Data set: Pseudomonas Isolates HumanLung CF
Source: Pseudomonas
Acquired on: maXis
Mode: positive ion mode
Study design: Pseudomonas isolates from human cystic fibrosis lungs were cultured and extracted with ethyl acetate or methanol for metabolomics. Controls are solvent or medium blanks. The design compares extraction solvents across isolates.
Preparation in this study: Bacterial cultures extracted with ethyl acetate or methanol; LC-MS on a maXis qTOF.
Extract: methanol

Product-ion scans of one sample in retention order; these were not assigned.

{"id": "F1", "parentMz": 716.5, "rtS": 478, "mz_array": [716.5, 578.5, 577.5, 576.5, 575.5, 480.3, 280.3, 265.3, 227.0, 68.8], "intensity_array": [640, 494, 768, 612, 1000, 125, 125, 142, 135, 106]}

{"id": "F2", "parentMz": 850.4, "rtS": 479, "mz_array": [850.7, 850.4, 848.4, 845.0, 832.8, 645.4, 599.5, 432.2, 430.9, 270.0], "intensity_array": [55, 1000, 141, 42, 41, 42, 46, 42, 47, 46]}

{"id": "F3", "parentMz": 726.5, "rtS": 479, "mz_array": [726.5, 590.5, 589.5, 329.2, 281.3, 237.2, 135.1, 123.1, 123.0, 121.0], "intensity_array": [159, 148, 1000, 101, 101, 99, 169, 108, 105, 94]}

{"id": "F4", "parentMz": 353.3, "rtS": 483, "mz_array": [353.3, 338.3, 333.2, 330.2, 267.7, 218.2, 197.1, 191.1, 70.4, 66.0], "intensity_array": [1000, 125, 54, 60, 57, 58, 65, 64, 59, 60]}

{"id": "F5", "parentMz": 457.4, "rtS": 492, "mz_array": [457.4, 457.3, 454.7, 415.2, 412.0, 389.2, 384.7, 326.2, 208.0, 95.6], "intensity_array": [129, 1000, 96, 113, 104, 104, 107, 102, 102, 149]}

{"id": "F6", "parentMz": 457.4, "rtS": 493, "mz_array": [457.3, 457.2, 400.2, 392.4, 341.4, 314.9, 213.2, 207.1, 205.0, 136.9], "intensity_array": [1000, 68, 71, 103, 73, 74, 85, 76, 77, 74]}

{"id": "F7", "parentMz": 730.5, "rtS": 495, "mz_array": [730.5, 728.5, 728.5, 727.5, 726.5, 591.5, 590.5, 589.5, 265.3, 184.1], "intensity_array": [316, 66, 57, 101, 62, 116, 375, 1000, 54, 277]}

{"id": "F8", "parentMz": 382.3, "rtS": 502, "mz_array": [382.3, 364.7, 335.2, 334.2, 316.0, 236.1, 186.1, 172.1, 151.2, 136.9], "intensity_array": [1000, 47, 50, 64, 47, 51, 87, 121, 46, 46]}

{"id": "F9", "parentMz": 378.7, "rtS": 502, "mz_array": [377.2, 376.3, 366.8, 294.1, 269.1, 267.1, 199.5, 187.0, 159.1, 118.9], "intensity_array": [515, 1000, 476, 485, 505, 466, 437, 437, 476, 495]}

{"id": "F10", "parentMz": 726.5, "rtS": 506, "mz_array": [590.5, 589.5, 440.8, 434.0, 322.3, 281.3, 247.2, 141.0, 135.1, 117.8], "intensity_array": [319, 1000, 116, 127, 111, 132, 113, 130, 123, 113]}

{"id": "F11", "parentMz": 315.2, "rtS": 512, "mz_array": [315.2, 315.1, 315.1, 313.4, 296.3, 295.1, 188.1, 179.6, 175.1, 166.1], "intensity_array": [1000, 119, 201, 207, 124, 77, 76, 73, 119, 83]}

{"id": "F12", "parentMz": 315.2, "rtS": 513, "mz_array": [315.2, 315.1, 315.1, 313.4, 296.3, 275.8, 196.1, 188.1, 175.1, 127.1], "intensity_array": [1000, 134, 229, 121, 261, 71, 87, 74, 133, 84]}

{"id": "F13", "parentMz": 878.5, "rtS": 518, "mz_array": [878.5, 876.5, 875.4, 874.4, 791.0, 668.2, 639.6, 458.3, 441.2, 405.8], "intensity_array": [1000, 125, 38, 51, 38, 41, 39, 37, 41, 40]}

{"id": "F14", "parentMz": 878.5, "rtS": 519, "mz_array": [878.5, 876.5, 875.4, 874.6, 786.2, 662.8, 536.9, 349.2, 267.3, 266.0], "intensity_array": [1000, 282, 53, 48, 47, 55, 47, 58, 53, 79]}

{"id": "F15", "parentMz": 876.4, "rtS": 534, "mz_array": [876.4, 874.4, 738.9, 736.5, 635.3, 577.5, 515.5, 438.2, 397.0, 258.9], "intensity_array": [1000, 341, 95, 99, 97, 135, 129, 93, 97, 95]}

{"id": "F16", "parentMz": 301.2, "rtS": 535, "mz_array": [301.2, 301.1, 276.3, 258.2, 257.2, 239.2, 178.2, 174.1, 143.9, 143.4], "intensity_array": [1000, 194, 97, 572, 94, 170, 77, 93, 87, 73]}

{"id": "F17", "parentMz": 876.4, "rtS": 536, "mz_array": [876.7, 876.4, 873.5, 853.2, 736.5, 719.3, 489.5, 349.2, 199.5, 147.0], "intensity_array": [105, 1000, 70, 65, 113, 81, 69, 66, 70, 72]}

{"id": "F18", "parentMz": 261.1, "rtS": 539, "mz_array": [261.2, 261.1, 259.1, 207.2, 175.1, 157.7, 155.6, 107.7, 101.9, 69.5], "intensity_array": [221, 1000, 83, 51, 122, 75, 60, 61, 58, 57]}

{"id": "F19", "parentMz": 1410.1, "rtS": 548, "mz_array": [1410.1, 719.5, 718.5, 692.5, 579.5, 578.5, 577.5, 575.5, 552.5, 551.5], "intensity_array": [246, 173, 187, 118, 134, 373, 1000, 163, 303, 729]}

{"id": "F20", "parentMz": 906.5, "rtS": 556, "mz_array": [906.5, 904.5, 903.6, 903.5, 902.5, 888.0, 770.9, 301.0, 248.1, 244.0], "intensity_array": [1000, 88, 92, 135, 129, 70, 67, 81, 70, 70]}

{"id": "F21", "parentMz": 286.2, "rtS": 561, "mz_array": [286.2, 284.3, 186.1, 186.1, 175.1, 146.2, 95.1, 78.2, 77.5, 68.9], "intensity_array": [1000, 192, 126, 253, 588, 124, 234, 129, 129, 122]}

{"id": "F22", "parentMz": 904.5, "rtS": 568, "mz_array": [904.5, 902.5, 762.5, 647.5, 633.0, 577.6, 577.5, 246.1, 199.0, 81.4], "intensity_array": [1000, 163, 155, 86, 76, 103, 86, 99, 82, 87]}

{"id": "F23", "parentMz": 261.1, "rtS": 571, "mz_array": [261.2, 261.1, 259.1, 259.1, 217.2, 208.6, 175.1, 162.1, 159.1, 146.1], "intensity_array": [165, 1000, 44, 49, 47, 41, 135, 38, 40, 36]}

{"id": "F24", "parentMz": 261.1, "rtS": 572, "mz_array": [261.2, 261.1, 213.4, 208.6, 176.1, 175.1, 151.5, 146.1, 110.6, 73.7], "intensity_array": [446, 1000, 81, 86, 79, 123, 91, 86, 86, 73]}

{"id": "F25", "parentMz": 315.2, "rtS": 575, "mz_array": [315.3, 315.2, 315.1, 313.2, 313.1, 307.6, 297.1, 245.1, 201.1, 99.8], "intensity_array": [80, 1000, 397, 169, 136, 73, 71, 81, 70, 71]}

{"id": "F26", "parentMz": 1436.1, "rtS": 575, "mz_array": [1436.1, 762.5, 718.5, 603.5, 579.5, 578.5, 577.5, 576.5, 575.5, 313.3], "intensity_array": [158, 166, 117, 98, 192, 456, 1000, 204, 365, 113]}

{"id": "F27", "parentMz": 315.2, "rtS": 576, "mz_array": [315.2, 315.2, 315.1, 313.2, 283.4, 272.2, 261.2, 240.2, 175.1, 167.1], "intensity_array": [1000, 95, 269, 136, 79, 70, 91, 91, 90, 79]}

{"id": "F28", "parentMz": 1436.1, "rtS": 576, "mz_array": [1436.1, 1434.0, 740.5, 718.5, 716.5, 579.5, 578.5, 577.5, 576.5, 575.5], "intensity_array": [98, 77, 108, 178, 100, 142, 237, 1000, 98, 112]}

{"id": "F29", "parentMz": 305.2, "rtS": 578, "mz_array": [305.2, 305.1, 305.1, 303.1, 285.2, 278.3, 231.0, 218.2, 175.1, 117.6], "intensity_array": [1000, 61, 70, 102, 82, 88, 60, 63, 67, 70]}

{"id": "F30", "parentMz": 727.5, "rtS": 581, "mz_array": [727.5, 723.5, 687.4, 686.4, 685.4, 590.5, 589.5, 574.3, 331.2, 184.1], "intensity_array": [578, 110, 116, 526, 1000, 121, 297, 79, 75, 262]}

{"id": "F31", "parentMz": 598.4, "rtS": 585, "mz_array": [598.4, 596.7, 596.4, 595.4, 441.8, 404.9, 215.1, 144.1, 138.9, 122.1], "intensity_array": [1000, 88, 280, 296, 79, 82, 78, 93, 90, 81]}

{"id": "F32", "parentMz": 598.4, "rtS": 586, "mz_array": [598.4, 596.4, 595.9, 595.4, 587.4, 566.4, 461.3, 188.1, 133.1, 64.5], "intensity_array": [1000, 255, 211, 633, 128, 90, 186, 137, 155, 105]}

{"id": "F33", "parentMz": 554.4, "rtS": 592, "mz_array": [554.5, 554.4, 552.4, 551.9, 551.4, 402.8, 380.3, 312.3, 210.1, 87.7], "intensity_array": [141, 1000, 290, 174, 372, 100, 102, 93, 82, 89]}

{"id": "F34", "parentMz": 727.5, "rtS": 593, "mz_array": [727.5, 687.4, 686.4, 685.4, 685.3, 629.3, 589.5, 395.3, 350.2, 184.1], "intensity_array": [258, 92, 688, 1000, 57, 60, 84, 65, 60, 217]}

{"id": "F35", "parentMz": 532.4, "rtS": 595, "mz_array": [532.4, 532.1, 530.4, 529.3, 521.4, 513.6, 363.2, 311.3, 232.1, 127.2], "intensity_array": [1000, 75, 86, 95, 103, 79, 75, 78, 70, 68]}

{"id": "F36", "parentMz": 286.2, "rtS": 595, "mz_array": [286.3, 286.2, 239.2, 210.5, 202.1, 186.1, 175.1, 171.6, 134.9, 49.9], "intensity_array": [162, 1000, 139, 159, 139, 378, 416, 159, 152, 162]}

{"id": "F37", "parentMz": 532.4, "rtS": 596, "mz_array": [532.4, 530.4, 529.9, 529.4, 529.3, 522.9, 521.9, 485.6, 465.2, 320.2], "intensity_array": [1000, 94, 101, 114, 138, 122, 90, 76, 89, 88]}

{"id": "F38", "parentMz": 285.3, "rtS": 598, "mz_array": [285.3, 285.1, 189.1, 189.0, 186.1, 175.1, 174.1, 146.1, 137.2, 95.0], "intensity_array": [1000, 311, 317, 317, 751, 994, 304, 553, 360, 366]}

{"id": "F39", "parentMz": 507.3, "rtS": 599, "mz_array": [507.3, 507.2, 505.3, 499.9, 499.4, 437.2, 373.2, 298.2, 144.1, 117.1], "intensity_array": [1000, 177, 193, 262, 259, 315, 180, 180, 187, 184]}

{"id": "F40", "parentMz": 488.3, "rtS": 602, "mz_array": [488.3, 486.8, 485.8, 485.3, 477.3, 351.2, 319.1, 298.2, 167.1, 146.0], "intensity_array": [1000, 118, 299, 190, 144, 118, 130, 123, 113, 113]}

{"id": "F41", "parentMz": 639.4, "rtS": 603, "mz_array": [639.4, 634.6, 366.2, 305.9, 283.3, 283.2, 243.9, 215.4, 169.1, 162.0], "intensity_array": [1000, 103, 99, 125, 93, 93, 93, 119, 105, 91]}

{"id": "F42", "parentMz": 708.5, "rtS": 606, "mz_array": [708.5, 706.5, 664.5, 663.4, 571.5, 552.3, 551.3, 549.5, 496.3, 495.3], "intensity_array": [701, 394, 492, 1000, 241, 307, 310, 188, 225, 646]}

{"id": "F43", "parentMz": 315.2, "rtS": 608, "mz_array": [315.2, 315.1, 315.1, 313.4, 313.3, 301.3, 184.1, 147.0, 105.7, 103.0], "intensity_array": [1000, 85, 215, 67, 82, 69, 69, 63, 70, 70]}

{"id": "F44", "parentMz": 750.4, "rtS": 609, "mz_array": [748.6, 747.5, 712.4, 711.4, 710.4, 709.4, 577.5, 481.6, 147.0, 109.1], "intensity_array": [97, 94, 181, 421, 188, 1000, 92, 94, 91, 86]}

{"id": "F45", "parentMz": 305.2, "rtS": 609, "mz_array": [305.2, 303.1, 303.1, 265.1, 257.9, 249.2, 236.6, 224.6, 85.7, 84.0], "intensity_array": [1000, 148, 95, 80, 80, 77, 71, 86, 110, 86]}

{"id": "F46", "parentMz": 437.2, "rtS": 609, "mz_array": [437.2, 434.8, 434.2, 393.3, 388.7, 376.3, 343.4, 301.0, 254.6, 195.1], "intensity_array": [1000, 96, 98, 85, 83, 92, 81, 102, 109, 92]}

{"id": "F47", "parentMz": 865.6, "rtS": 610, "mz_array": [865.6, 863.5, 800.5, 736.5, 734.5, 589.9, 515.9, 227.0, 200.1, 81.8], "intensity_array": [1000, 116, 88, 116, 105, 85, 95, 133, 78, 87]}

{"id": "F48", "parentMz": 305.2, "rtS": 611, "mz_array": [305.2, 303.2, 285.2, 231.1, 230.8, 228.0, 227.7, 221.0, 199.2, 176.0], "intensity_array": [1000, 62, 75, 85, 70, 75, 56, 87, 81, 81]}

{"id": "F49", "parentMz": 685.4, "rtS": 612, "mz_array": [685.4, 685.4, 683.4, 683.0, 669.1, 549.5, 261.2, 243.1, 211.2, 192.5], "intensity_array": [1000, 149, 512, 105, 98, 963, 100, 109, 102, 100]}

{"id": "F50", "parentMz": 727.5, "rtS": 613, "mz_array": [727.5, 686.4, 685.4, 591.5, 589.5, 565.4, 507.3, 233.2, 184.1, 103.3], "intensity_array": [1000, 209, 460, 131, 225, 119, 115, 166, 374, 127]}

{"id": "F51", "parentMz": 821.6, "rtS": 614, "mz_array": [821.6, 819.5, 819.1, 818.6, 817.6, 762.5, 577.5, 480.2, 271.0, 121.1], "intensity_array": [1000, 143, 101, 180, 178, 210, 141, 131, 111, 99]}

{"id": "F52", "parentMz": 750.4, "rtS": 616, "mz_array": [748.4, 712.4, 711.4, 710.4, 709.4, 693.3, 611.5, 414.3, 413.3, 227.0], "intensity_array": [154, 196, 573, 865, 1000, 171, 148, 283, 650, 190]}

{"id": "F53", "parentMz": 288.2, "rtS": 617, "mz_array": [288.3, 288.2, 286.3, 286.2, 273.2, 175.1, 173.1, 145.8, 140.1, 45.0], "intensity_array": [199, 1000, 65, 489, 136, 323, 68, 70, 104, 70]}

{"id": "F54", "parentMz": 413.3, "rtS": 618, "mz_array": [413.3, 394.0, 364.7, 311.7, 301.1, 293.4, 232.1, 220.1, 209.0, 198.8], "intensity_array": [1000, 20, 25, 20, 97, 21, 19, 21, 19, 19]}

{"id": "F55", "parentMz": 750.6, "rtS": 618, "mz_array": [712.4, 711.4, 710.5, 710.4, 709.4, 653.3, 575.5, 414.3, 413.3, 301.1], "intensity_array": [131, 418, 102, 156, 664, 69, 148, 211, 1000, 121]}

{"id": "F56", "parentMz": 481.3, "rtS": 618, "mz_array": [481.5, 481.3, 425.3, 413.3, 291.2, 285.1, 257.3, 227.5, 154.3, 116.1], "intensity_array": [135, 1000, 96, 149, 100, 100, 100, 108, 100, 94]}

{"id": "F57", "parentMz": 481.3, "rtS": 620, "mz_array": [481.5, 481.3, 481.2, 478.8, 477.8, 441.3, 419.1, 376.2, 313.2, 307.2], "intensity_array": [90, 1000, 77, 117, 75, 93, 78, 77, 91, 117]}

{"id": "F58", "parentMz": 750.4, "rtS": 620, "mz_array": [713.4, 712.4, 711.4, 710.4, 709.4, 686.9, 575.5, 413.3, 410.0, 227.0], "intensity_array": [177, 200, 358, 316, 1000, 90, 135, 103, 103, 114]}

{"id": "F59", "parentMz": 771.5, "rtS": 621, "mz_array": [771.5, 662.3, 634.9, 575.5, 566.9, 534.3, 387.2, 226.9, 195.0, 147.0], "intensity_array": [1000, 113, 125, 132, 145, 130, 115, 426, 226, 113]}

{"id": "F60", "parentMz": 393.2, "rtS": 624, "mz_array": [393.3, 393.2, 393.1, 391.2, 351.2, 292.0, 171.4, 167.0, 159.0, 94.2], "intensity_array": [169, 1000, 91, 149, 105, 93, 97, 97, 121, 101]}

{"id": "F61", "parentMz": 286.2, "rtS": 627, "mz_array": [286.2, 284.3, 250.4, 225.4, 188.1, 175.1, 146.1, 136.5, 85.5, 70.7], "intensity_array": [1000, 158, 161, 158, 233, 152, 242, 155, 155, 158]}

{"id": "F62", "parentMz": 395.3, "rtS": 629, "mz_array": [395.3, 393.3, 393.2, 362.2, 358.5, 255.6, 227.0, 213.3, 183.2, 135.0], "intensity_array": [1000, 86, 481, 39, 35, 33, 47, 35, 36, 37]}

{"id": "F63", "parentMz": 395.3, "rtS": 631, "mz_array": [395.3, 395.2, 395.2, 395.1, 393.3, 393.2, 273.7, 193.3, 188.3, 47.3], "intensity_array": [1000, 88, 46, 40, 40, 543, 36, 38, 34, 36]}

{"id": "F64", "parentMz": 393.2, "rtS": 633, "mz_array": [393.2, 393.0, 391.2, 366.5, 363.8, 325.0, 294.1, 197.9, 177.0, 167.0], "intensity_array": [1000, 67, 63, 57, 62, 72, 62, 57, 72, 62]}

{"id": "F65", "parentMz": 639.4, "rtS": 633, "mz_array": [639.4, 637.4, 621.4, 615.4, 570.3, 459.8, 375.2, 362.9, 216.9, 151.1], "intensity_array": [1000, 76, 68, 97, 71, 68, 89, 68, 81, 71]}

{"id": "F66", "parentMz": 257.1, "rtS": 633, "mz_array": [257.3, 257.1, 239.1, 214.1, 193.0, 188.1, 187.9, 156.1, 104.2, 76.4], "intensity_array": [71, 1000, 71, 88, 78, 68, 77, 80, 74, 69]}

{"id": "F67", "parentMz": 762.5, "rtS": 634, "mz_array": [762.5, 760.6, 760.5, 507.3, 478.2, 415.2, 327.2, 186.0, 184.1, 168.0], "intensity_array": [1000, 96, 543, 114, 126, 134, 150, 106, 292, 199]}

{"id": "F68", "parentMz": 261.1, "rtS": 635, "mz_array": [261.2, 261.1, 261.1, 259.1, 176.1, 175.1, 167.5, 103.1, 89.1, 46.6], "intensity_array": [38, 1000, 30, 32, 21, 42, 16, 16, 24, 15]}

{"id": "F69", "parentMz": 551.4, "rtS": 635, "mz_array": [551.6, 551.3, 549.4, 549.3, 549.2, 482.3, 481.3, 430.9, 358.3, 58.6], "intensity_array": [168, 1000, 114, 111, 92, 106, 114, 86, 92, 95]}

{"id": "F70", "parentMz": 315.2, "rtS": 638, "mz_array": [315.2, 315.1, 313.2, 244.2, 239.7, 188.1, 176.5, 175.1, 162.1, 76.5], "intensity_array": [1000, 344, 134, 46, 42, 45, 42, 43, 47, 39]}

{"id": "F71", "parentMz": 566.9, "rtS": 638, "mz_array": [565.4, 550.4, 494.1, 480.3, 430.9, 363.9, 362.9, 227.0, 161.2, 159.0], "intensity_array": [534, 250, 289, 284, 409, 274, 572, 1000, 279, 245]}

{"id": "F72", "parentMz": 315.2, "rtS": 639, "mz_array": [315.2, 315.1, 315.1, 309.1, 296.3, 289.2, 203.7, 139.4, 136.5, 68.1], "intensity_array": [1000, 131, 301, 128, 93, 95, 117, 93, 93, 120]}

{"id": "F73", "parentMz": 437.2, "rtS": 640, "mz_array": [437.2, 435.4, 435.2, 435.0, 336.1, 305.2, 301.0, 279.1, 136.9, 121.1], "intensity_array": [1000, 76, 70, 59, 59, 61, 92, 81, 73, 68]}

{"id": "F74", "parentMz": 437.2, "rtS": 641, "mz_array": [437.2, 434.3, 421.5, 396.8, 371.2, 354.4, 320.9, 303.2, 182.2, 113.8], "intensity_array": [1000, 151, 84, 84, 86, 108, 92, 84, 122, 92]}

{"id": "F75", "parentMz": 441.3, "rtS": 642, "mz_array": [441.3, 441.1, 439.3, 439.2, 438.3, 438.2, 421.6, 271.3, 227.0, 152.0], "intensity_array": [1000, 85, 78, 293, 84, 87, 96, 100, 96, 95]}

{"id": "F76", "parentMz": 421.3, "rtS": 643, "mz_array": [421.3, 419.8, 419.3, 406.3, 353.3, 216.9, 167.0, 159.0, 149.0, 144.0], "intensity_array": [1000, 99, 234, 68, 92, 66, 70, 76, 69, 72]}

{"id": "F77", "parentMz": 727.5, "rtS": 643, "mz_array": [727.5, 703.7, 695.4, 667.4, 589.5, 585.5, 456.9, 368.2, 252.9, 121.0], "intensity_array": [1000, 95, 111, 111, 280, 129, 99, 95, 144, 113]}

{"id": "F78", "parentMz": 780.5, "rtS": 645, "mz_array": [780.5, 597.5, 575.5, 566.3, 490.3, 434.2, 377.2, 325.6, 227.0, 147.0], "intensity_array": [1000, 108, 134, 123, 295, 306, 105, 128, 213, 200]}

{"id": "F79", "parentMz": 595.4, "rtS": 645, "mz_array": [595.4, 595.3, 593.4, 560.3, 529.9, 525.3, 415.3, 381.3, 310.3, 184.9], "intensity_array": [1000, 133, 143, 102, 102, 208, 110, 108, 110, 135]}

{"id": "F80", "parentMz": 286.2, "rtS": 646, "mz_array": [286.2, 284.2, 255.5, 221.1, 189.1, 175.1, 147.1, 146.1, 124.3, 46.5], "intensity_array": [1000, 308, 233, 198, 213, 577, 206, 206, 198, 213]}

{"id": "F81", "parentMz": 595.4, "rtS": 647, "mz_array": [595.4, 593.4, 526.3, 523.0, 508.3, 416.2, 383.8, 314.2, 186.1, 168.0], "intensity_array": [1000, 89, 76, 75, 73, 99, 76, 81, 75, 81]}

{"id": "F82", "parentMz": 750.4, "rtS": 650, "mz_array": [750.5, 748.5, 713.4, 712.4, 711.4, 710.4, 709.5, 709.4, 589.5, 121.0], "intensity_array": [46, 53, 61, 201, 316, 471, 55, 1000, 44, 47]}

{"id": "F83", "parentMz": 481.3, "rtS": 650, "mz_array": [481.3, 463.8, 445.9, 443.3, 442.3, 441.3, 315.9, 298.7, 244.0, 239.1], "intensity_array": [1000, 59, 74, 136, 182, 668, 65, 67, 66, 65]}

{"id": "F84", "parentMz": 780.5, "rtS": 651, "mz_array": [780.5, 778.5, 734.2, 599.5, 575.5, 566.9, 434.2, 375.9, 340.0, 336.9], "intensity_array": [1000, 79, 76, 83, 83, 124, 179, 75, 78, 72]}

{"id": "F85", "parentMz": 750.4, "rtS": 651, "mz_array": [750.5, 747.5, 712.4, 711.4, 710.4, 709.4, 693.4, 653.3, 294.9, 226.9], "intensity_array": [45, 45, 164, 425, 428, 1000, 49, 44, 44, 57]}

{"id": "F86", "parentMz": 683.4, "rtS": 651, "mz_array": [683.4, 681.9, 660.2, 613.3, 607.4, 597.3, 539.5, 526.8, 430.4, 177.0], "intensity_array": [1000, 122, 107, 133, 95, 127, 98, 90, 97, 90]}

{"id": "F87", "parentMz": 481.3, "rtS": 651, "mz_array": [481.3, 463.4, 443.3, 442.3, 441.3, 375.8, 320.2, 298.2, 216.9, 207.0], "intensity_array": [1000, 79, 105, 347, 958, 72, 68, 75, 125, 60]}

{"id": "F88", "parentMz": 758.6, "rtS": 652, "mz_array": [758.6, 755.5, 506.3, 441.2, 413.2, 327.2, 186.0, 184.1, 168.0, 159.0], "intensity_array": [510, 371, 411, 411, 334, 341, 434, 1000, 596, 384]}

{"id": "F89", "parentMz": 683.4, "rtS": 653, "mz_array": [683.8, 683.4, 680.4, 655.0, 551.3, 274.1, 262.1, 245.1, 226.9, 171.0], "intensity_array": [62, 1000, 54, 54, 66, 55, 56, 54, 57, 55]}

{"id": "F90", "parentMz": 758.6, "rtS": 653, "mz_array": [758.6, 755.5, 717.4, 415.2, 413.2, 328.2, 327.2, 227.0, 186.0, 184.1], "intensity_array": [475, 475, 471, 409, 417, 360, 393, 521, 769, 1000]}

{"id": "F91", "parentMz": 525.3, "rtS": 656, "mz_array": [525.4, 525.3, 523.6, 522.6, 502.9, 456.8, 445.3, 416.1, 366.5, 317.9], "intensity_array": [97, 1000, 168, 239, 92, 90, 94, 92, 90, 94]}

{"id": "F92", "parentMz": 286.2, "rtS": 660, "mz_array": [286.2, 201.1, 186.1, 186.0, 175.1, 119.0, 116.1, 92.2, 86.7, 49.9], "intensity_array": [1000, 252, 369, 182, 395, 175, 217, 166, 178, 226]}

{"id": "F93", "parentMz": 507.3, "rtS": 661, "mz_array": [507.3, 507.2, 505.3, 442.3, 441.3, 437.2, 421.2, 381.3, 305.0, 186.1], "intensity_array": [1000, 160, 106, 167, 306, 384, 132, 99, 99, 100]}

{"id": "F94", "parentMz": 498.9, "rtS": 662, "mz_array": [499.3, 497.2, 459.0, 456.3, 455.3, 388.9, 362.9, 227.0, 175.0, 89.8], "intensity_array": [143, 131, 113, 171, 153, 133, 343, 1000, 113, 115]}

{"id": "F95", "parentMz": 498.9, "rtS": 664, "mz_array": [497.4, 456.3, 455.3, 430.9, 362.9, 294.9, 227.0, 175.0, 143.8, 91.0], "intensity_array": [116, 193, 573, 123, 243, 144, 1000, 161, 109, 130]}

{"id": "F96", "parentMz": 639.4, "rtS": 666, "mz_array": [639.4, 637.4, 636.4, 569.3, 495.4, 430.9, 276.1, 185.1, 141.5, 121.1], "intensity_array": [1000, 113, 96, 140, 119, 91, 82, 107, 87, 85]}

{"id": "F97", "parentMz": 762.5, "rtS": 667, "mz_array": [762.5, 760.5, 441.2, 416.2, 327.2, 301.2, 199.0, 186.0, 184.1, 168.0], "intensity_array": [1000, 282, 145, 102, 115, 133, 137, 130, 105, 145]}

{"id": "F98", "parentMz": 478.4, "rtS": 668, "mz_array": [478.2, 441.3, 434.3, 420.9, 391.2, 303.1, 272.1, 205.1, 149.0, 85.9], "intensity_array": [428, 1000, 405, 365, 413, 452, 389, 373, 556, 508]}

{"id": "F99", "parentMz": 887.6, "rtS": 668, "mz_array": [884.6, 816.5, 456.3, 455.3, 453.3, 416.4, 411.2, 388.8, 315.2, 266.0], "intensity_array": [85, 83, 147, 1000, 71, 77, 76, 110, 77, 71]}

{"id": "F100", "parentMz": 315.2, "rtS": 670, "mz_array": [315.2, 315.2, 315.1, 315.1, 313.2, 268.3, 216.5, 188.1, 175.1, 70.6], "intensity_array": [1000, 95, 235, 344, 302, 72, 78, 71, 72, 81]}

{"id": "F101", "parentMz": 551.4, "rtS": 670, "mz_array": [551.6, 551.4, 551.4, 548.3, 540.3, 481.3, 465.3, 310.0, 264.9, 213.0], "intensity_array": [89, 160, 1000, 72, 79, 176, 80, 72, 72, 77]}

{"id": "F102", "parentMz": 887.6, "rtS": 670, "mz_array": [885.5, 457.3, 456.3, 455.4, 455.3, 271.0, 226.9, 218.9, 209.0, 47.8], "intensity_array": [76, 76, 449, 131, 1000, 131, 115, 77, 76, 74]}

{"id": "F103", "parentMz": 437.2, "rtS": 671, "mz_array": [437.2, 388.1, 379.8, 367.1, 320.9, 315.6, 269.1, 188.2, 184.9, 172.1], "intensity_array": [1000, 78, 62, 67, 64, 69, 84, 67, 65, 62]}

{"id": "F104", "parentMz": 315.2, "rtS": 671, "mz_array": [315.2, 315.1, 315.1, 313.2, 306.6, 175.1, 129.1, 117.2, 103.5, 84.0], "intensity_array": [911, 257, 1000, 348, 93, 117, 91, 88, 89, 101]}

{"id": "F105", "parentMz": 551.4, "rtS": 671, "mz_array": [551.6, 551.4, 551.3, 505.3, 482.3, 481.3, 365.3, 171.1, 130.1, 119.0], "intensity_array": [236, 1000, 202, 101, 131, 198, 107, 101, 101, 99]}

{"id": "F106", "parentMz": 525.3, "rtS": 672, "mz_array": [525.4, 525.3, 523.6, 523.3, 523.2, 455.3, 335.5, 270.2, 210.6, 100.6], "intensity_array": [139, 1000, 156, 123, 92, 247, 84, 87, 89, 90]}

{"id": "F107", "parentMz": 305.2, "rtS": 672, "mz_array": [305.2, 305.1, 305.0, 303.1, 303.1, 296.6, 187.3, 157.1, 66.8, 46.2], "intensity_array": [1000, 30, 33, 54, 127, 33, 37, 32, 32, 31]}

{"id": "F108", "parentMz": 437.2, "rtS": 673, "mz_array": [437.2, 435.3, 400.8, 392.3, 303.2, 264.9, 251.1, 248.0, 235.1, 230.1], "intensity_array": [1000, 98, 118, 94, 90, 114, 112, 112, 92, 133]}

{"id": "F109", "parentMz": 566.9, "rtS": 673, "mz_array": [565.4, 565.3, 523.1, 430.9, 362.9, 294.9, 267.3, 228.0, 227.0, 159.0], "intensity_array": [424, 373, 193, 469, 961, 457, 260, 193, 1000, 894]}

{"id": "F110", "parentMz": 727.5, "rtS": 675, "mz_array": [727.5, 686.4, 685.4, 589.5, 585.5, 413.2, 307.2, 226.9, 159.0, 154.4], "intensity_array": [1000, 211, 167, 178, 105, 136, 118, 241, 189, 105]}

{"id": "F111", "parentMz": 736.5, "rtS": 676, "mz_array": [736.5, 733.5, 732.5, 591.5, 575.5, 430.9, 415.2, 226.9, 164.0, 121.0], "intensity_array": [550, 696, 581, 456, 1000, 450, 440, 456, 896, 482]}

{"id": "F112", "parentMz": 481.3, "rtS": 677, "mz_array": [481.3, 479.4, 479.3, 478.3, 445.8, 441.4, 441.3, 366.4, 237.7, 149.0], "intensity_array": [1000, 146, 109, 118, 93, 99, 487, 85, 88, 97]}

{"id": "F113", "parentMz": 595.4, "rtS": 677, "mz_array": [595.4, 593.5, 593.4, 592.4, 550.6, 525.3, 435.8, 340.2, 231.1, 226.9], "intensity_array": [1000, 85, 79, 94, 78, 174, 81, 77, 79, 129]}

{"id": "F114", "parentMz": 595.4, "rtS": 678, "mz_array": [595.4, 561.4, 550.6, 529.8, 525.3, 428.5, 388.8, 269.7, 210.1, 173.1], "intensity_array": [1000, 84, 124, 82, 88, 76, 76, 74, 74, 110]}

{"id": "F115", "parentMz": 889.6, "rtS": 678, "mz_array": [889.6, 885.7, 827.7, 818.6, 801.4, 732.4, 457.3, 456.3, 455.3, 441.3], "intensity_array": [697, 127, 114, 147, 114, 136, 163, 154, 1000, 145]}

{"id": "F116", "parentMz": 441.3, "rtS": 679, "mz_array": [441.3, 441.2, 439.2, 438.2, 406.2, 299.2, 258.5, 130.0, 124.7, 101.1], "intensity_array": [1000, 89, 77, 88, 40, 40, 41, 58, 43, 43]}

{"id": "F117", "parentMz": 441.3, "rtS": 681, "mz_array": [441.3, 438.2, 418.6, 351.2, 275.1, 271.2, 201.1, 198.2, 184.9, 135.1], "intensity_array": [1000, 216, 82, 82, 84, 81, 89, 103, 87, 96]}

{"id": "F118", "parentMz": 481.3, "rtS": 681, "mz_array": [481.3, 479.4, 479.1, 442.3, 441.3, 438.5, 324.4, 276.2, 235.2, 177.1], "intensity_array": [1000, 91, 102, 150, 355, 81, 85, 105, 81, 81]}
